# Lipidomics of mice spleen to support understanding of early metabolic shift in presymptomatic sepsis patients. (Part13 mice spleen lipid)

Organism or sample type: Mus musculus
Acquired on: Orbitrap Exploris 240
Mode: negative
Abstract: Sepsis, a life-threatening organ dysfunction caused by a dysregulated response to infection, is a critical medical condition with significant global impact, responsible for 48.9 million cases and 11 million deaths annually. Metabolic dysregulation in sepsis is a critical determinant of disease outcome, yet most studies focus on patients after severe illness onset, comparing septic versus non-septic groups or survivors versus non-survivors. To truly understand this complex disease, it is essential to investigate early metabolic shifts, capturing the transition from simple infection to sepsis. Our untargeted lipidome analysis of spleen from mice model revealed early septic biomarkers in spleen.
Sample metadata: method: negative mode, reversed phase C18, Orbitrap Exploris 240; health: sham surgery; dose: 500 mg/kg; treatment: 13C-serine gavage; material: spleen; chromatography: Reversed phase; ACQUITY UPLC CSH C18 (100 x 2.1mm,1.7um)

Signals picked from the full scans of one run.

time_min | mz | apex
13.45 | 910.653 | 4.0e5
13.46 | 1178.777 | 2.2e5
13.47 | 692.339 | 7.1e5
13.47 | 818.628 | 3.5e5
13.47 | 446.905 | 1.7e5
13.48 | 341.049 | 2.0e5
13.48 | 368.889 | 1.5e5
13.48 | 844.649 | 1.3e5
13.49 | 895.154 | 8.8e5
13.49 | 1024.176 | 7.2e5
13.49 | 1151.188 | 7.1e5
13.49 | 1205.100 | 4.1e5
13.49 | 1215.137 | 3.8e5
13.49 | 1056.092 | 2.9e5
13.49 | 1055.090 | 2.4e5
13.49 | 1209.097 | 1.6e5
13.49 | 514.893 | 1.5e5
13.49 | 1055.161 | 1.1e5
13.50 | 1153.186 | 9.7e5
13.50 | 1110.117 | 9.6e5
13.50 | 1037.196 | 7.3e5
13.50 | 806.103 | 5.6e5
13.50 | 1101.171 | 2.8e5
13.50 | 624.556 | 2.3e5
13.51 | 894.659 | 3.6e5
13.51 | 1125.175 | 2.4e5
13.51 | 702.543 | 2.4e5
13.51 | 343.994 | 1.6e5
13.51 | 371.901 | 1.4e5
13.52 | 848.577 | 3.2e5
13.52 | 1267.228 | 3.1e5
13.53 | 1042.120 | 9.9e5
13.53 | 1032.092 | 8.2e5
13.53 | 1040.122 | 7.3e5
13.53 | 1031.093 | 4.6e5
13.53 | 819.175 | 3.5e5
13.53 | 796.546 | 3.0e5
13.54 | 594.123 | 6.9e5
13.54 | 868.643 | 5.1e5
13.54 | 964.211 | 4.5e5
13.54 | 833.189 | 4.2e5
13.54 | 310.931 | 3.4e5
13.54 | 378.918 | 3.2e5
13.54 | 1265.228 | 2.7e5
13.54 | 1050.149 | 2.2e5
13.54 | 1240.169 | 1.9e5
13.54 | 1238.165 | 1.6e5
13.55 | 1108.117 | 4.7e5
13.55 | 248.960 | 2.8e5
13.55 | 226.966 | 1.8e5
13.55 | 840.657 | 1.7e5
13.55 | 576.864 | 1.4e5
13.56 | 1118.143 | 9.5e5
13.56 | 1128.174 | 8.6e5
13.56 | 950.164 | 3.1e5
13.56 | 949.164 | 2.9e5
13.56 | 1041.198 | 2.2e5
13.58 | 972.188 | 5.6e5
13.58 | 1233.200 | 4.8e5
13.58 | 872.577 | 2.2e5
13.59 | 1071.165 | 4.6e5
13.60 | 1055.619 | 3.8e5
13.60 | 491.359 | 3.7e5
13.60 | 1325.191 | 3.6e5
13.60 | 942.644 | 3.0e5
13.61 | 805.593 | 9.7e5
13.61 | 987.632 | 8.2e5
13.61 | 822.601 | 7.5e5
13.61 | 874.664 | 7.2e5
13.61 | 915.632 | 7.0e5
13.61 | 1072.168 | 5.5e5
13.61 | 846.563 | 5.0e5
13.61 | 1016.725 | 4.8e5
13.61 | 227.495 | 4.6e5
13.61 | 201.071 | 4.3e5
13.61 | 1102.184 | 3.6e5
13.61 | 983.618 | 3.4e5
13.61 | 1176.107 | 3.3e5
13.61 | 937.110 | 2.9e5
13.61 | 226.025 | 2.6e5
13.61 | 1062.640 | 2.6e5
13.61 | 1328.193 | 2.6e5
13.62 | 877.213 | 6.7e5
13.62 | 935.111 | 3.9e5
13.62 | 909.635 | 3.6e5
13.62 | 1123.608 | 3.5e5
13.62 | 1221.181 | 2.6e5
13.64 | 905.228 | 9.5e5
13.64 | 899.646 | 8.5e5
13.64 | 860.637 | 6.1e5
13.64 | 862.184 | 5.7e5
13.64 | 861.183 | 5.2e5
13.64 | 1061.637 | 3.8e5
13.64 | 1268.167 | 3.7e5
13.64 | 1292.171 | 3.6e5
13.64 | 1159.164 | 3.2e5
13.64 | 864.182 | 2.7e5
13.64 | 1213.158 | 2.3e5
13.65 | 593.122 | 9.6e5
13.65 | 1252.148 | 7.8e5
13.65 | 943.203 | 5.5e5
13.65 | 1010.130 | 3.2e5
13.65 | 834.622 | 3.2e5
13.65 | 821.630 | 3.1e5
13.65 | 1071.168 | 2.4e5
13.65 | 1009.131 | 2.4e5
13.65 | 1259.143 | 2.0e5
13.65 | 1074.167 | 1.8e5
13.65 | 372.901 | 1.6e5
13.65 | 1183.198 | 1.5e5
13.65 | 1101.270 | 1.5e5
13.66 | 1097.201 | 8.5e5
13.66 | 1151.188 | 7.0e5
13.66 | 1155.186 | 5.7e5
13.66 | 730.575 | 5.4e5
13.66 | 657.512 | 2.7e5
13.66 | 461.116 | 1.6e5
13.66 | 609.557 | 1.3e5
13.66 | 492.361 | 1.1e5
13.67 | 1161.226 | 9.0e5
13.67 | 1180.189 | 5.0e5
13.67 | 729.473 | 2.0e5
13.67 | 1103.183 | 1.7e5
13.67 | 740.369 | 1.6e5
13.67 | 1215.154 | 1.6e5
13.68 | 1159.238 | 5.3e5
13.68 | 738.369 | 2.7e5
13.68 | 1227.227 | 2.7e5
13.68 | 730.338 | 2.5e5
13.68 | 728.340 | 2.2e5
13.68 | 1370.150 | 1.7e5
13.68 | 1212.154 | 1.4e5
13.68 | 1329.199 | 1.1e5
13.68 | 1216.138 | 1.1e5
13.70 | 1293.167 | 1.5e5
13.71 | 780.591 | 8.8e5
13.71 | 1277.097 | 5.3e5
13.71 | 886.653 | 2.2e5
13.71 | 210.950 | 2.0e5
13.71 | 844.605 | 1.4e5
13.72 | 1278.099 | 6.8e5
13.72 | 754.575 | 3.5e5
13.72 | 683.527 | 2.7e5
13.72 | 221.025 | 2.7e5
13.72 | 219.845 | 2.6e5
13.72 | 754.356 | 2.2e5
13.72 | 756.353 | 2.0e5
13.72 | 221.842 | 2.0e5
13.72 | 806.605 | 1.9e5
13.72 | 256.955 | 1.8e5
13.72 | 848.577 | 1.6e5
13.72 | 215.869 | 1.2e5
13.73 | 769.622 | 2.5e5
13.74 | 1076.117 | 6.0e5
13.74 | 1065.222 | 4.7e5
13.74 | 1074.115 | 4.2e5
13.74 | 1084.148 | 2.8e5
13.74 | 1207.060 | 2.3e5
13.74 | 936.669 | 2.1e5
13.74 | 1205.058 | 2.0e5
13.74 | 1066.090 | 1.7e5
13.74 | 733.543 | 1.4e5
13.74 | 1296.109 | 1.4e5
13.75 | 910.652 | 1.5e5
13.76 | 1051.153 | 3.6e5
13.76 | 977.231 | 3.6e5
13.76 | 964.211 | 3.2e5
13.76 | 207.837 | 1.7e5
13.76 | 661.109 | 1.6e5
13.76 | 343.994 | 1.5e5
13.76 | 1030.092 | 1.2e5
13.76 | 1174.199 | 1.1e5
13.77 | 1042.121 | 5.3e5
13.77 | 1040.122 | 4.5e5
13.77 | 1180.206 | 3.9e5
13.77 | 978.231 | 3.5e5
13.77 | 1156.189 | 3.5e5
13.77 | 1050.151 | 3.4e5
13.77 | 521.082 | 3.1e5
13.77 | 861.183 | 2.8e5
13.77 | 522.083 | 1.9e5
13.77 | 1192.099 | 1.7e5
13.77 | 1032.090 | 1.6e5
13.77 | 1057.044 | 1.4e5
13.77 | 1191.227 | 1.4e5
13.77 | 976.231 | 1.3e5
13.77 | 790.401 | 1.3e5
13.77 | 523.081 | 1.2e5
13.77 | 937.108 | 1.2e5
13.78 | 709.543 | 2.2e5
13.78 | 780.372 | 2.2e5
13.78 | 205.840 | 1.8e5
13.78 | 748.135 | 1.6e5
13.78 | 1388.003 | 1.5e5
13.78 | 439.888 | 1.2e5
13.79 | 879.123 | 1.7e5
13.79 | 1075.188 | 1.6e5
13.79 | 878.126 | 1.6e5
13.79 | 297.153 | 1.4e5
13.81 | 949.163 | 6.7e5
13.81 | 1077.188 | 2.0e5
13.81 | 756.590 | 1.9e5
13.81 | 1177.102 | 1.7e5
13.81 | 1174.110 | 1.4e5
13.81 | 1103.203 | 1.3e5
13.81 | 217.866 | 1.2e5
13.81 | 371.900 | 1.2e5
13.81 | 263.889 | 1.1e5
13.82 | 1039.216 | 4.2e5
13.82 | 1324.108 | 1.7e5
13.82 | 1323.104 | 1.3e5
13.82 | 912.671 | 1.2e5
13.83 | 664.588 | 7.0e5
13.83 | 628.544 | 6.5e5
13.83 | 655.563 | 6.2e5
13.83 | 772.585 | 3.7e5
13.83 | 654.559 | 3.0e5
13.83 | 1429.117 | 2.2e5
13.83 | 732.575 | 1.7e5
13.84 | 1101.252 | 5.1e5
13.84 | 706.560 | 3.8e5
13.84 | 1380.108 | 3.3e5
13.84 | 567.088 | 3.0e5
13.84 | 1389.003 | 2.4e5
13.84 | 1010.130 | 2.3e5
13.84 | 493.242 | 1.9e5
13.84 | 1398.031 | 1.8e5
13.84 | 943.560 | 1.7e5
13.84 | 927.677 | 1.5e5
13.84 | 239.949 | 1.2e5
13.84 | 1006.618 | 1.2e5
13.84 | 1330.036 | 1.1e5
13.85 | 1091.221 | 9.8e5
13.85 | 859.690 | 8.3e5
13.85 | 990.646 | 5.4e5
13.85 | 1145.090 | 4.7e5
13.85 | 461.116 | 4.1e5
13.85 | 1263.137 | 3.4e5
13.85 | 803.105 | 2.5e5
13.85 | 1379.108 | 2.4e5
13.85 | 912.624 | 2.4e5
13.85 | 1114.227 | 2.3e5
13.85 | 953.589 | 2.3e5
13.85 | 1122.241 | 2.3e5
13.85 | 804.106 | 2.2e5
13.85 | 1009.130 | 2.1e5
13.85 | 299.002 | 1.9e5
13.85 | 867.649 | 1.9e5
13.85 | 1058.633 | 1.9e5
13.85 | 939.644 | 1.9e5
13.85 | 1162.225 | 1.8e5
13.85 | 984.630 | 1.8e5
13.85 | 261.892 | 1.8e5
13.85 | 893.156 | 1.8e5
13.85 | 1021.576 | 1.8e5
13.85 | 1191.097 | 1.6e5
13.85 | 798.600 | 1.6e5
13.85 | 1074.603 | 1.5e5
13.85 | 799.605 | 1.3e5
13.85 | 1126.211 | 1.3e5
13.85 | 938.632 | 1.3e5
13.85 | 504.135 | 1.3e5
13.85 | 980.615 | 1.3e5
13.86 | 1248.218 | 4.0e5
13.86 | 1268.229 | 3.1e5
13.86 | 1247.219 | 3.0e5
13.86 | 527.447 | 2.7e5
13.86 | 1180.186 | 2.2e5
13.86 | 833.674 | 1.9e5
13.86 | 737.593 | 1.3e5
13.86 | 1164.216 | 1.2e5
13.87 | 818.628 | 8.1e5
13.87 | 896.642 | 7.8e5
13.87 | 964.631 | 1.8e5
13.87 | 1428.118 | 1.7e5
13.87 | 1383.872 | 1.3e5
13.87 | 229.920 | 1.2e5
13.87 | 1382.216 | 1.1e5
13.88 | 502.138 | 1.6e5
13.88 | 1303.212 | 1.5e5
13.88 | 341.049 | 1.4e5
13.88 | 1379.220 | 1.2e5
13.88 | 232.915 | 1.2e5
13.89 | 703.581 | 4.2e5
13.89 | 1264.142 | 3.6e5
13.89 | 804.583 | 1.9e5
13.89 | 1430.120 | 1.7e5
13.90 | 806.607 | 5.7e5
13.90 | 1372.165 | 1.2e5
13.91 | 654.559 | 3.1e5
13.93 | 1273.304 | 7.6e5
13.93 | 1346.227 | 7.3e5
13.93 | 1039.232 | 6.2e5
13.93 | 1013.201 | 6.1e5
13.93 | 951.234 | 6.1e5
13.93 | 1037.236 | 5.0e5
13.93 | 1011.201 | 4.4e5
13.93 | 203.074 | 3.2e5
13.93 | 1343.190 | 2.6e5
13.94 | 521.083 | 8.1e5
13.94 | 952.234 | 7.4e5
13.94 | 1365.143 | 3.3e5
13.94 | 1352.172 | 3.2e5
13.94 | 937.111 | 3.0e5
13.94 | 227.495 | 2.7e5
13.94 | 1363.289 | 2.6e5
13.94 | 1364.142 | 2.2e5
13.94 | 440.889 | 2.1e5
13.94 | 201.071 | 2.1e5
13.94 | 804.105 | 2.1e5
13.94 | 1186.185 | 1.8e5
13.95 | 1102.256 | 3.9e5
13.95 | 913.662 | 3.7e5
13.95 | 1101.257 | 3.4e5
13.95 | 1386.169 | 2.6e5
13.95 | 1361.294 | 2.5e5
13.95 | 935.111 | 2.3e5
13.95 | 1260.284 | 2.2e5
13.96 | 1152.189 | 5.1e5
13.96 | 1342.191 | 4.8e5
13.96 | 1389.169 | 2.5e5
13.96 | 508.876 | 1.7e5
13.97 | 1233.195 | 1.6e5
13.97 | 1379.221 | 1.2e5
13.98 | 1203.178 | 8.9e5
13.98 | 1183.268 | 7.5e5
13.98 | 1278.102 | 7.1e5
13.98 | 1180.185 | 3.8e5
13.98 | 1213.222 | 2.0e5
13.98 | 1111.308 | 1.5e5
13.98 | 671.099 | 1.5e5
13.99 | 1184.268 | 8.9e5
13.99 | 1192.163 | 7.3e5
13.99 | 1277.100 | 5.3e5
13.99 | 1202.193 | 4.7e5
13.99 | 1184.133 | 3.2e5
13.99 | 1183.132 | 2.1e5
13.99 | 1303.212 | 1.3e5
13.99 | 950.164 | 1.1e5
14.00 | 807.610 | 1.9e5
14.01 | 1380.221 | 1.2e5
14.02 | 1340.068 | 2.0e5
14.02 | 1342.070 | 1.1e5
14.03 | 507.121 | 7.4e5
14.03 | 1144.132 | 6.8e5
14.03 | 1125.208 | 4.4e5
14.03 | 1330.041 | 4.0e5
14.03 | 995.077 | 2.7e5
14.03 | 1328.043 | 2.0e5
14.03 | 1320.145 | 1.9e5
14.03 | 820.643 | 1.8e5
14.03 | 1319.145 | 1.4e5
14.03 | 1234.260 | 1.4e5
14.03 | 210.950 | 1.4e5
14.03 | 640.588 | 1.3e5
14.03 | 1320.006 | 1.1e5
14.05 | 1154.162 | 8.8e5
14.05 | 1119.237 | 7.3e5
14.05 | 1114.226 | 2.5e5
14.05 | 637.588 | 2.2e5
14.05 | 856.687 | 1.8e5
14.05 | 1305.212 | 1.5e5
14.05 | 1339.071 | 1.3e5
14.06 | 789.144 | 6.3e5
14.06 | 207.837 | 1.7e5
14.06 | 502.138 | 1.1e5
14.07 | 1205.261 | 4.8e5
14.07 | 205.840 | 1.6e5
14.07 | 299.002 | 1.3e5
14.08 | 256.955 | 1.2e5
14.09 | 720.371 | 3.9e5
14.09 | 261.892 | 1.5e5
14.09 | 215.868 | 1.2e5
14.10 | 1369.152 | 3.2e5
14.10 | 808.622 | 2.0e5
14.10 | 221.842 | 1.7e5
14.10 | 710.631 | 1.6e5
14.10 | 341.049 | 1.2e5
14.11 | 678.604 | 4.8e5
14.11 | 756.590 | 3.6e5
14.11 | 1215.128 | 3.2e5
14.11 | 692.620 | 2.8e5
14.11 | 1206.099 | 2.6e5
14.11 | 1214.127 | 2.4e5
14.11 | 219.845 | 2.3e5
14.11 | 668.575 | 2.2e5
14.11 | 1186.178 | 2.2e5
14.11 | 1270.069 | 2.2e5
14.11 | 1185.178 | 1.9e5
14.11 | 1268.070 | 1.8e5
14.11 | 936.112 | 1.4e5
14.11 | 1430.125 | 1.1e5
14.12 | 1153.191 | 7.9e5
14.12 | 1229.204 | 5.9e5
14.12 | 1204.099 | 2.3e5
14.12 | 695.594 | 1.6e5
14.12 | 935.112 | 1.4e5
14.12 | 1304.213 | 1.2e5
14.13 | 1150.138 | 6.2e5
14.13 | 1151.196 | 4.4e5
